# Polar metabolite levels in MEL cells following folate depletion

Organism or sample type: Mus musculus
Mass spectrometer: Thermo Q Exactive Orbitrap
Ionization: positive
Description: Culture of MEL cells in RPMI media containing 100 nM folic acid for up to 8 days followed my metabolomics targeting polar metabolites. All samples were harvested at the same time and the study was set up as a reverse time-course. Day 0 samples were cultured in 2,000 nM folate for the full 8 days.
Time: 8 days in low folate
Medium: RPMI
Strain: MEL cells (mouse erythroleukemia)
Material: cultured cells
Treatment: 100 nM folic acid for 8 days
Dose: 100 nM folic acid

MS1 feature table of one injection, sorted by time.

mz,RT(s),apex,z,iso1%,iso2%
312.326,149,1.5e5,-,-,-
136.022,149,8.9e4,-,-,-
760.613,151,1.6e5,-,-,-
254.175,151,8.9e4,-,-,-
717.525,151,7.6e4,-,-,-
318.227,151,6.2e4,-,-,-
304.248,151,5.5e4,-,-,-
198.052,152,6.4e5,-,-,-
172.097,152,4.7e5,-,-,-
254.115,152,1.8e5,-,-,-
619.162,152,1.2e5,-,-,-
346.258,152,9.5e4,-,-,-
173.128,152,9.3e4,-,-,-
257.152,152,9.2e4,-,-,-
124.076,152,8.6e4,-,-,-
116.126,152,8.6e4,-,-,-
358.222,152,7.6e4,-,-,-
729.589,152,6.4e4,-,-,-
138.091,154,2.6e5,-,-,-
905.593,154,1.1e5,-,-,-
260.185,154,8.1e4,-,-,-
675.542,154,7.4e4,-,-,-
272.138,154,6.7e4,-,-,-
340.267,154,6.4e4,-,-,-
302.121,154,6.1e4,-,-,-
399.347,154,5.4e4,-,-,-
169.076,155,3.9e5,-,-,-
204.069,155,1.7e5,-,-,-
778.572,155,8.3e4,-,-,-
516.425,155,6.0e4,-,-,-
199.086,157,1.3e5,-,-,-
838.629,157,1.1e5,-,-,-
170.118,157,8.6e4,-,-,-
139.050,157,8.0e4,-,-,-
332.206,157,6.1e4,-,-,-
263.081,157,5.6e4,-,-,-
339.264,158,3.0e5,-,-,-
186.058,158,2.1e5,-,-,-
794.566,158,1.2e5,-,-,-
376.357,158,5.5e4,-,-,-
